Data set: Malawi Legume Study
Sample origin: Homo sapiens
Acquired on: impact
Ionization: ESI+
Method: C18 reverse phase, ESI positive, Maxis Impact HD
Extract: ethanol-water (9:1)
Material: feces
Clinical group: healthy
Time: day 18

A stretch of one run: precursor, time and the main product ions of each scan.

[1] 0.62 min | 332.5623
peaks <- data.frame(peak_mz = c(95.083, 97.027, 99.040, 105.046, 118.038, 123.055, 127.036, 136.062, 149.060, 150.064, 151.087, 174.089, 218.000, 222.099, 248.038, 264.971, 296.156, 316.161),
  RelativeIntensity = c(46, 63, 42, 37, 43, 677, 36, 487, 1000, 90, 45, 37, 39, 49, 40, 39, 37, 37))

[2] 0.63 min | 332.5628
peaks <- data.frame(peak_mz = c(90.055, 97.030, 105.036, 106.037, 123.055, 127.150, 136.036, 136.061, 139.039, 149.059, 150.071, 153.107, 164.085, 209.097, 220.964, 230.959, 262.060, 301.954),
  RelativeIntensity = c(23, 71, 26, 39, 499, 23, 24, 350, 35, 1000, 93, 29, 24, 27, 26, 25, 30, 27))

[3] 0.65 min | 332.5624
peaks <- data.frame(peak_mz = c(86.098, 105.035, 106.033, 123.054, 124.059, 136.061, 137.062, 149.060, 150.065, 170.086, 200.109, 207.040, 212.989, 232.078, 242.146, 282.036, 304.895, 312.664),
  RelativeIntensity = c(55, 126, 55, 417, 140, 960, 81, 1000, 106, 59, 55, 59, 53, 106, 63, 108, 75, 57))

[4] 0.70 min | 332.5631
peaks <- data.frame(peak_mz = c(97.027, 105.032, 123.056, 124.049, 136.026, 136.062, 149.059, 150.067, 185.059, 185.133, 231.943, 246.014, 262.136, 282.099, 287.125, 288.189, 290.075, 291.049),
  RelativeIntensity = c(84, 142, 425, 42, 77, 905, 1000, 67, 43, 43, 42, 52, 57, 64, 52, 48, 43, 77))

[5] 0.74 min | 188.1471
peaks <- data.frame(peak_mz = c(86.096, 97.991, 114.091, 115.095, 128.107, 128.952, 129.111, 131.118, 132.126, 145.133, 146.135, 169.134, 181.952, 188.148),
  RelativeIntensity = c(267, 24, 44, 29, 575, 28, 50, 131, 20, 1000, 47, 64, 46, 239))

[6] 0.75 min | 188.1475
peaks <- data.frame(peak_mz = c(86.096, 87.099, 114.090, 128.107, 129.111, 131.117, 145.097, 145.133, 146.138, 169.135, 188.151),
  RelativeIntensity = c(250, 42, 24, 538, 76, 30, 30, 1000, 60, 98, 157))

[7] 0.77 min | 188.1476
peaks <- data.frame(peak_mz = c(86.097, 87.100, 128.108, 129.110, 131.118, 145.134, 146.136, 159.074, 163.942, 169.135, 181.951, 188.148),
  RelativeIntensity = c(483, 43, 683, 115, 27, 1000, 80, 21, 20, 37, 48, 279))

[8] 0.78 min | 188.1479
peaks <- data.frame(peak_mz = c(86.096, 87.102, 103.124, 128.107, 129.116, 145.133, 146.137, 169.134, 188.147),
  RelativeIntensity = c(466, 23, 27, 676, 20, 1000, 141, 62, 216))

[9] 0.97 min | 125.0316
peaks <- data.frame(peak_mz = c(84.046, 84.961, 97.028, 101.011, 102.968, 108.044, 120.981, 125.029),
  RelativeIntensity = c(86, 1000, 92, 71, 149, 65, 122, 149))

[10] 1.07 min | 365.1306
peaks <- data.frame(peak_mz = c(102.019, 123.078, 131.069, 142.021, 154.933, 197.010, 207.098, 210.954, 251.916, 254.944, 257.143, 292.129, 292.979, 296.107, 305.237, 336.968, 348.107, 363.207),
  RelativeIntensity = c(478, 1000, 522, 565, 457, 544, 544, 522, 478, 413, 609, 457, 457, 413, 826, 435, 544, 522))

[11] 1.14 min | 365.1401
peaks <- data.frame(peak_mz = c(134.062, 141.994, 166.049, 175.020, 183.053, 194.054, 203.044, 209.140, 220.023, 257.032, 274.069, 275.153, 278.117, 295.920, 298.889, 344.005, 347.089, 365.136),
  RelativeIntensity = c(104, 104, 76, 89, 54, 89, 89, 82, 63, 85, 63, 89, 79, 66, 85, 57, 63, 1000))

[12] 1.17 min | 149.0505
peaks <- data.frame(peak_mz = c(88.951, 89.060, 99.001, 105.031, 106.038, 122.024, 135.001),
  RelativeIntensity = c(181, 276, 284, 1000, 198, 147, 362))

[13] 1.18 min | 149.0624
peaks <- data.frame(peak_mz = c(79.003, 84.961, 86.002, 86.032, 95.048, 105.033, 122.024, 130.049, 130.084, 133.032, 138.027, 140.030, 145.000, 149.062),
  RelativeIntensity = c(46, 31, 27, 51, 34, 135, 34, 49, 123, 48, 53, 51, 44, 1000))

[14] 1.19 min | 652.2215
peaks <- data.frame(peak_mz = c(184.181, 233.002, 262.992, 303.994, 305.180, 322.952, 337.106, 338.110, 339.114, 339.395, 385.064, 437.999, 441.981, 492.491, 517.006, 567.545, 591.284, 616.781),
  RelativeIntensity = c(92, 92, 83, 83, 92, 83, 1000, 359, 83, 109, 83, 80, 75, 141, 75, 78, 95, 80))

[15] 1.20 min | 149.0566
peaks <- data.frame(peak_mz = c(84.043, 84.962, 102.056, 105.033, 106.037, 107.025, 113.962, 130.007, 130.086, 138.030, 143.988, 149.060),
  RelativeIntensity = c(38, 61, 38, 152, 72, 36, 31, 64, 54, 48, 33, 1000))

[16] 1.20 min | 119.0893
peaks <- data.frame(peak_mz = c(78.986),
  RelativeIntensity = c(1000))

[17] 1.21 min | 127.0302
peaks <- data.frame(peak_mz = c(81.036, 81.069, 84.960, 87.046, 102.971, 109.032, 109.065, 120.971),
  RelativeIntensity = c(304, 406, 1000, 406, 261, 377, 391, 304))

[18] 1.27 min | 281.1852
peaks <- data.frame(peak_mz = c(83.084, 84.085, 86.096, 122.059, 125.131, 137.058, 147.017, 159.092, 166.034, 168.930, 170.025, 200.980, 219.050, 225.057, 262.105, 265.088, 265.153, 281.189),
  RelativeIntensity = c(64, 88, 117, 72, 66, 160, 69, 69, 66, 64, 85, 64, 69, 64, 74, 74, 93, 1000))

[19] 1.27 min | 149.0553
peaks <- data.frame(peak_mz = c(105.034, 106.035, 121.030, 125.839, 130.009, 130.049, 132.001, 134.025),
  RelativeIntensity = c(1000, 304, 522, 478, 261, 681, 420, 420))

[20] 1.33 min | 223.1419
peaks <- data.frame(peak_mz = c(84.961, 105.030, 136.929, 149.066, 153.015, 155.970, 163.079, 165.068, 165.101, 170.979, 177.091, 177.957, 182.896, 182.996, 192.123, 199.136, 203.131, 223.140),
  RelativeIntensity = c(78, 78, 123, 89, 78, 92, 85, 113, 89, 68, 68, 119, 96, 92, 82, 89, 92, 1000))

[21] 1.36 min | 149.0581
peaks <- data.frame(peak_mz = c(84.046, 84.079, 88.015, 96.970, 102.057, 105.004, 105.035, 106.037, 125.025, 130.082, 147.030, 149.060),
  RelativeIntensity = c(63, 54, 59, 48, 57, 33, 113, 35, 63, 31, 50, 1000))

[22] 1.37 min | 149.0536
peaks <- data.frame(peak_mz = c(105.037, 106.962, 119.031, 130.968, 132.008, 138.026, 139.010, 139.049, 147.036),
  RelativeIntensity = c(1000, 207, 305, 329, 219, 500, 354, 317, 439))

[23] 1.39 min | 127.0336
peaks <- data.frame(peak_mz = c(84.960, 100.008, 102.965, 105.018, 110.062),
  RelativeIntensity = c(1000, 50, 152, 124, 84))

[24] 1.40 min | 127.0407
peaks <- data.frame(peak_mz = c(81.033, 84.960, 86.966, 110.062, 120.981, 127.040),
  RelativeIntensity = c(39, 270, 64, 48, 71, 1000))

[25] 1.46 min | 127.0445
peaks <- data.frame(peak_mz = c(81.034, 84.958, 102.971, 118.956, 120.984),
  RelativeIntensity = c(184, 1000, 126, 169, 116))

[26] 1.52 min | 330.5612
peaks <- data.frame(peak_mz = c(84.084, 149.060, 162.055, 163.062, 190.051, 192.032, 202.020, 208.024, 208.062, 210.061, 220.026, 228.055, 238.042, 256.033, 256.049, 264.021, 282.027, 300.039),
  RelativeIntensity = c(85, 915, 1000, 160, 250, 117, 129, 102, 435, 87, 265, 189, 129, 163, 184, 262, 374, 104))

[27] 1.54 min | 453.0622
peaks <- data.frame(peak_mz = c(140.068, 172.008, 174.022, 202.024, 208.056, 210.048, 211.028, 220.024, 228.053, 238.041, 254.036, 257.055, 264.016, 273.021, 282.030, 283.028, 300.039, 453.061),
  RelativeIntensity = c(280, 123, 151, 154, 95, 86, 108, 86, 98, 222, 123, 117, 117, 225, 1000, 215, 157, 240))

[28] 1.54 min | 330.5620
peaks <- data.frame(peak_mz = c(148.072, 149.059, 150.066, 162.055, 163.058, 190.047, 208.061, 209.068, 210.046, 220.026, 228.052, 245.980, 254.037, 256.052, 264.018, 282.027, 283.023, 300.034),
  RelativeIntensity = c(83, 1000, 114, 928, 87, 281, 681, 75, 83, 161, 77, 81, 120, 178, 188, 340, 132, 199))

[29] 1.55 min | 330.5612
peaks <- data.frame(peak_mz = c(105.033, 134.067, 149.060, 162.054, 184.008, 190.051, 208.034, 208.062, 210.044, 227.980, 228.051, 245.048, 254.035, 256.052, 264.018, 282.024, 283.029, 300.034),
  RelativeIntensity = c(133, 74, 969, 1000, 103, 355, 94, 357, 157, 85, 121, 76, 85, 229, 263, 542, 81, 85))

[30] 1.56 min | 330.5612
peaks <- data.frame(peak_mz = c(149.059, 150.067, 162.054, 190.053, 192.033, 202.017, 208.059, 210.046, 228.050, 230.045, 238.037, 254.044, 256.047, 260.001, 264.020, 281.995, 282.030, 283.030),
  RelativeIntensity = c(1000, 118, 837, 140, 95, 95, 171, 207, 95, 171, 199, 165, 381, 160, 473, 87, 583, 193))

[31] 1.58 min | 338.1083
peaks <- data.frame(peak_mz = c(149.058, 162.057, 175.009, 178.086, 189.180, 195.792, 206.117, 207.120, 238.041, 282.026, 283.036, 302.112, 309.035, 318.180, 318.199, 319.211, 336.228, 338.109),
  RelativeIntensity = c(37, 25, 31, 47, 39, 36, 839, 212, 29, 35, 43, 28, 32, 27, 27, 26, 1000, 466))

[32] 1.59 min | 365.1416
peaks <- data.frame(peak_mz = c(142.981, 151.068, 159.118, 183.016, 192.034, 225.022, 254.031, 254.851, 259.136, 278.153, 280.986, 282.013, 282.038, 327.054, 338.214, 346.210),
  RelativeIntensity = c(364, 418, 400, 327, 873, 436, 418, 364, 473, 455, 600, 455, 1000, 309, 346, 509))

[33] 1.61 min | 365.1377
peaks <- data.frame(peak_mz = c(116.059, 117.990, 122.023, 127.038, 209.122, 245.868, 250.992, 254.017, 268.066, 277.141, 305.242, 324.877, 337.231, 340.229, 347.172, 360.985, 363.137, 365.133),
  RelativeIntensity = c(79, 65, 93, 90, 59, 117, 93, 65, 72, 72, 90, 90, 90, 83, 103, 65, 55, 1000))

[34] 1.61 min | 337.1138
peaks <- data.frame(peak_mz = c(153.095, 195.000, 202.019, 205.141, 206.116, 207.124, 219.027, 221.078, 228.980, 234.065, 237.946, 238.034, 241.024, 256.036, 319.213, 321.762, 323.844, 334.060),
  RelativeIntensity = c(429, 352, 231, 385, 1000, 429, 330, 308, 286, 231, 308, 231, 286, 242, 308, 286, 275, 264))

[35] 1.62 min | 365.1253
peaks <- data.frame(peak_mz = c(171.064, 203.097, 205.026, 210.042, 213.174, 233.987, 271.047, 282.032, 283.001, 305.181, 311.098, 315.975, 323.022, 335.163, 343.889),
  RelativeIntensity = c(740, 480, 540, 640, 560, 1000, 400, 360, 400, 680, 420, 400, 380, 480, 320))

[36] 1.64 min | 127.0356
peaks <- data.frame(peak_mz = c(84.959, 86.066, 97.026, 102.973, 109.029, 110.062, 115.027, 127.039),
  RelativeIntensity = c(188, 44, 59, 98, 56, 44, 46, 1000))

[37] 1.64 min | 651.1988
peaks <- data.frame(peak_mz = c(139.011, 185.050, 319.992, 335.075, 337.029, 337.106, 338.108, 340.115, 364.102, 368.676, 391.084, 462.454, 463.428, 481.101, 506.464, 535.025, 547.492, 588.998),
  RelativeIntensity = c(46, 65, 82, 61, 53, 1000, 265, 109, 51, 50, 67, 48, 48, 53, 50, 46, 46, 44))

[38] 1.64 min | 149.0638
peaks <- data.frame(peak_mz = c(78.996, 105.032, 108.988, 125.027, 129.023, 129.999, 131.979, 132.001, 133.042, 133.067),
  RelativeIntensity = c(162, 1000, 162, 343, 191, 219, 229, 229, 429, 162))

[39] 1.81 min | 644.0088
peaks <- data.frame(peak_mz = c(150.065, 196.058, 286.175, 287.000, 312.867, 323.922, 338.070, 377.951, 378.153, 442.979, 487.344, 497.032, 538.904, 558.164, 561.872, 570.676, 603.746, 644.013),
  RelativeIntensity = c(80, 87, 120, 84, 90, 94, 80, 87, 107, 80, 120, 84, 147, 100, 107, 77, 87, 1000))

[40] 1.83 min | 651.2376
peaks <- data.frame(peak_mz = c(174.886, 336.691, 337.002, 337.106, 338.112, 339.111, 340.906, 395.696, 418.323, 477.950, 498.006, 553.692, 561.026, 576.564, 577.979, 578.962, 594.501, 622.037),
  RelativeIntensity = c(64, 66, 59, 1000, 224, 110, 55, 68, 66, 86, 77, 72, 55, 77, 57, 66, 70, 72))

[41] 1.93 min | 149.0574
peaks <- data.frame(peak_mz = c(89.058, 105.034, 136.992, 149.060),
  RelativeIntensity = c(48, 342, 71, 1000))

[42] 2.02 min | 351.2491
peaks <- data.frame(peak_mz = c(99.108, 166.010, 192.010, 193.059, 202.192, 206.117, 220.036, 230.749, 232.936, 235.132, 242.150, 249.107, 274.135, 277.197, 279.133, 329.198, 345.890, 349.171),
  RelativeIntensity = c(93, 77, 69, 64, 72, 1000, 126, 82, 90, 87, 72, 67, 85, 90, 67, 77, 82, 90))

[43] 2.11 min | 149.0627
peaks <- data.frame(peak_mz = c(88.955, 93.074, 105.028, 118.012, 122.013, 122.102, 127.031, 129.059, 132.007, 136.040, 146.024, 147.063),
  RelativeIntensity = c(429, 333, 1000, 508, 508, 540, 492, 413, 333, 508, 302, 603))

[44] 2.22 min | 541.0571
peaks <- data.frame(peak_mz = c(86.096, 116.027, 156.012, 158.016, 181.083, 204.058, 271.033, 271.125, 272.034, 273.025, 307.982, 326.984, 337.116, 344.998, 380.356, 431.150, 447.229, 525.208),
  RelativeIntensity = c(27, 61, 428, 43, 28, 27, 1000, 30, 116, 85, 24, 34, 34, 34, 28, 38, 26, 25))

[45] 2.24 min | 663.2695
peaks <- data.frame(peak_mz = c(287.071, 295.108, 335.096, 343.056, 343.128, 343.206, 344.136, 345.136, 392.940, 457.981, 485.102, 514.081, 520.106, 525.450, 548.633, 587.466, 622.024, 642.858),
  RelativeIntensity = c(38, 57, 51, 68, 1000, 45, 298, 157, 45, 51, 51, 38, 38, 41, 54, 45, 41, 52))

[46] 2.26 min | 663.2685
peaks <- data.frame(peak_mz = c(166.052, 236.027, 282.095, 316.881, 321.699, 342.824, 343.128, 344.137, 410.007, 415.909, 426.945, 428.786, 542.501, 551.080, 560.589, 564.546, 584.137, 622.037),
  RelativeIntensity = c(130, 85, 111, 111, 89, 85, 1000, 98, 120, 95, 89, 117, 85, 85, 89, 89, 89, 190))

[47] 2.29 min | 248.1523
peaks <- data.frame(peak_mz = c(105.895, 112.111, 115.104, 119.049, 155.118, 182.070, 198.065, 198.106, 203.224, 215.027, 224.997, 225.093, 226.058, 226.130, 229.205, 230.208, 238.925, 248.155),
  RelativeIntensity = c(113, 209, 96, 146, 439, 269, 107, 96, 179, 119, 107, 797, 176, 104, 463, 99, 104, 1000))

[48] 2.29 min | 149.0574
peaks <- data.frame(peak_mz = c(88.011, 99.006, 105.034, 121.993, 122.020, 132.005, 149.059),
  RelativeIntensity = c(70, 88, 289, 65, 53, 45, 1000))

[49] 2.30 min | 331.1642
peaks <- data.frame(peak_mz = c(105.032, 120.064, 124.081, 149.057, 156.082, 179.056, 192.916, 210.022, 231.055, 251.142, 265.035, 285.182, 303.089, 309.143, 319.115, 326.040, 329.151, 331.160),
  RelativeIntensity = c(75, 88, 110, 972, 100, 100, 85, 78, 100, 91, 78, 113, 75, 85, 119, 81, 107, 1000))

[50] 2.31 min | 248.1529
peaks <- data.frame(peak_mz = c(84.084, 112.111, 113.072, 119.050, 131.050, 155.118, 163.036, 203.221, 210.068, 225.091, 226.096, 227.098, 227.148, 229.204, 230.207, 239.108, 240.135, 248.153),
  RelativeIntensity = c(66, 117, 45, 43, 77, 350, 72, 41, 45, 1000, 240, 43, 142, 367, 92, 55, 65, 995))

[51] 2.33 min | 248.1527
peaks <- data.frame(peak_mz = c(91.053, 112.111, 113.070, 118.085, 119.048, 120.057, 129.135, 131.050, 155.118, 197.097, 210.067, 212.176, 225.092, 226.093, 227.143, 229.204, 230.209, 248.153),
  RelativeIntensity = c(74, 70, 42, 65, 70, 47, 47, 54, 259, 47, 97, 48, 1000, 175, 76, 415, 56, 806))

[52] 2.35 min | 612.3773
peaks <- data.frame(peak_mz = c(118.087, 244.095, 255.110, 260.983, 290.101, 421.223, 425.052, 429.157, 430.238, 457.907, 462.414, 479.060, 495.298, 516.030, 525.241, 531.451, 549.028, 612.374),
  RelativeIntensity = c(1000, 90, 82, 85, 134, 76, 85, 71, 74, 107, 90, 82, 235, 87, 82, 96, 71, 74))

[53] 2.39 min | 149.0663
peaks <- data.frame(peak_mz = c(99.004, 105.037, 107.057, 122.018, 131.050, 138.030, 146.029),
  RelativeIntensity = c(394, 1000, 727, 303, 288, 985, 273))

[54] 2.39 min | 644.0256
peaks <- data.frame(peak_mz = c(110.055, 169.095, 303.192, 345.959, 411.221, 418.073, 423.141, 489.109, 496.295, 515.050, 563.764, 580.880, 582.057, 588.842, 622.879, 627.805, 629.308, 640.990),
  RelativeIntensity = c(407, 542, 492, 407, 407, 509, 458, 661, 559, 373, 390, 627, 593, 424, 424, 475, 746, 1000))

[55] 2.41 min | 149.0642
peaks <- data.frame(peak_mz = c(84.964, 95.049, 105.032, 108.079, 129.984, 130.008, 130.046, 131.983, 132.005, 133.099),
  RelativeIntensity = c(276, 191, 1000, 257, 171, 257, 238, 200, 333, 191))

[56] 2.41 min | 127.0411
peaks <- data.frame(peak_mz = c(82.062, 84.959, 97.032, 98.059, 102.926, 102.970, 120.960, 120.980, 127.039),
  RelativeIntensity = c(43, 125, 41, 61, 66, 105, 48, 139, 1000))

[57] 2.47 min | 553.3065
peaks <- data.frame(peak_mz = c(100.072, 175.091, 211.101, 278.155, 295.089, 307.085, 364.972, 372.071, 429.191, 431.223, 436.500, 443.068, 446.240, 454.887, 464.039, 471.002, 482.211, 553.302),
  RelativeIntensity = c(65, 65, 65, 62, 62, 85, 76, 62, 65, 62, 72, 85, 74, 79, 69, 92, 69, 1000))

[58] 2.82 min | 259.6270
peaks <- data.frame(peak_mz = c(116.074, 124.075, 127.033, 164.074, 166.087, 168.091, 175.087, 180.076, 186.111, 186.935, 197.083, 198.092, 213.078, 230.097, 233.096, 235.076, 239.028, 251.120),
  RelativeIntensity = c(124, 110, 117, 130, 155, 70, 117, 72, 121, 74, 1000, 70, 74, 204, 115, 92, 110, 74))

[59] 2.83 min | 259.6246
peaks <- data.frame(peak_mz = c(124.066, 124.083, 138.094, 144.050, 164.071, 167.070, 177.052, 186.104, 197.083, 203.119, 207.018, 209.149, 229.086, 230.096, 230.199, 238.109, 247.083, 256.055),
  RelativeIntensity = c(132, 96, 109, 116, 287, 99, 102, 145, 1000, 102, 99, 96, 96, 254, 175, 99, 116, 106))

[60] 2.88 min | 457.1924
peaks <- data.frame(peak_mz = c(115.085, 164.072, 176.055, 228.080, 259.098, 291.966, 308.068, 311.088, 314.095, 323.086, 332.097, 333.106, 334.104, 371.109, 381.144, 433.948, 436.222, 457.199),
  RelativeIntensity = c(212, 188, 104, 206, 104, 104, 200, 239, 200, 119, 1000, 263, 122, 302, 137, 104, 107, 254))
